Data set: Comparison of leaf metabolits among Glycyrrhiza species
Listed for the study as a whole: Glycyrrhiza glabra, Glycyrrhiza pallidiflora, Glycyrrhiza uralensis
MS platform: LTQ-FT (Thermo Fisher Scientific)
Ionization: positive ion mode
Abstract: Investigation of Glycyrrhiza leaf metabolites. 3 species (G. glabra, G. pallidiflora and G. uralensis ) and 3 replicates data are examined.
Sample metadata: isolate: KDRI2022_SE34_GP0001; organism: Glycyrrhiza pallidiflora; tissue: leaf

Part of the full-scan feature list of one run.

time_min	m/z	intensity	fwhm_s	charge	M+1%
44.40	409.207	2.3e4	12	-	-
44.50	380.032	4.2e4	30	-	-
44.53	774.465	1.9e4	12	1	40
44.64	235.181	7.9e4	16	-	-
44.64	1018.596	6.7e4	21	1	56
44.64	309.999	3.9e4	9	-	-
44.67	775.425	6.9e4	10	1	35
44.67	672.417	4.9e4	10	1	41
44.67	770.470	4.1e4	9	1	31
44.67	1034.591	3.4e4	11	1	50
44.67	655.391	2.2e4	10	1	49
44.69	677.373	8.1e4	10	1	25
44.69	1023.551	4.6e4	21	1	57
44.69	1039.546	2.6e4	16	1	57
44.69	1007.557	1.9e4	24	-	-
44.74	299.049	3.8e4	11	1	15
44.74	299.053	2.4e4	12	-	-
44.78	791.420	3.4e4	12	1	38
44.78	379.151	1.9e4	4	-	-
44.81	786.465	2.3e4	15	1	29
44.83	309.998	5.5e4	11	1	16
44.83	965.422	2.7e4	10	1	79
44.85	339.151	9.3e4	12	1	30
44.85	321.142	7.4e4	12	1	24
44.85	713.320	6.1e4	7	1	35
44.85	713.299	5.5e4	10	1	42
44.85	357.161	4.1e4	10	1	19
44.85	735.315	2.8e4	8	-	-
44.85	965.383	2.4e4	10	1	60
44.85	356.666	2.2e4	10	-	-
44.89	339.156	7.3e4	10	1	38
44.89	893.467	5.5e4	9	1	56
44.89	353.268	4.9e4	7	-	-
44.89	321.146	4.6e4	12	-	-
44.89	339.163	2.9e4	13	1	17
44.89	357.167	2.4e4	12	-	-
44.89	283.096	2.3e4	11	-	-
44.89	734.198	2.3e4	10	1	37
44.92	871.485	8.2e4	8	1	56
44.92	537.284	7.5e4	15	1	37
44.92	391.191	2.8e4	8	-	-
44.92	533.345	2.6e4	12	-	-
44.92	553.278	2.6e4	12	-	-
44.92	871.435	2.3e4	10	1	50
44.92	425.196	2.0e4	11	-	-
44.92	909.483	2.0e4	12	1	78
44.95	1029.637	7.9e4	10	1	55
44.95	1046.592	4.3e4	10	1	49
44.95	1051.545	4.2e4	10	1	67
44.95	1046.636	3.5e4	12	1	50
44.95	904.528	3.3e4	12	1	45
44.95	497.305	2.6e4	12	1	29
44.95	1067.573	2.4e4	14	2	110
44.95	266.169	2.2e4	8	2	49
44.98	532.357	8.2e4	14	1	6
44.98	1123.596	6.4e4	16	1	69
44.98	583.415	4.0e4	12	1	36
44.98	1051.593	3.6e4	8	1	92
44.98	409.201	2.8e4	16	1	39
44.98	497.295	2.8e4	12	1	22
44.98	353.260	2.3e4	12	-	-
44.98	379.039	2.1e4	58	-	-
44.98	515.304	1.9e4	12	-	-
45.02	380.032	4.2e4	8	1	25
45.05	455.241	2.7e4	15	-	-
45.08	235.181	8.5e4	31	1	14
45.08	327.159	4.0e4	6	1	22
45.08	425.196	2.9e4	10	-	-
45.12	235.177	4.0e4	40	-	-
45.12	385.118	2.6e4	11	1	15
45.22	904.528	2.0e4	11	1	57
45.22	909.483	1.8e4	11	1	49
45.29	747.243	4.9e4	13	1	35
45.29	725.225	4.8e4	13	1	44
45.29	723.208	4.3e4	13	1	54
45.29	725.247	3.5e4	13	1	27
45.32	540.613	2.1e4	41	-	-
45.41	1009.572	9.2e4	38	1	60
45.41	1004.617	8.8e4	38	1	60
45.41	761.409	4.5e4	12	1	31
45.41	380.032	3.9e4	24	-	-
45.41	761.950	3.9e4	10	-	-
45.41	761.434	3.3e4	12	-	-
45.41	987.591	3.3e4	33	1	52
45.41	743.438	2.5e4	13	1	30
45.45	235.181	7.2e4	37	-	-
45.49	407.222	8.0e4	12	1	13
45.49	1033.507	5.2e4	12	1	57
45.49	866.486	4.2e4	8	1	56
45.49	425.220	3.7e4	10	1	31
45.49	1118.724	2.2e4	179	-	-
45.49	800.265	2.0e4	8	-	-
45.51	442.259	1.0e5	12	1	19
45.51	447.215	3.1e4	12	1	23
45.51	425.228	2.3e4	10	-	-
45.51	871.440	1.8e4	8	-	-
45.51	442.246	1.8e4	12	1	29
45.55	888.534	3.4e4	26	1	61
45.58	877.494	7.1e4	29	1	42
45.58	861.499	5.4e4	31	1	48
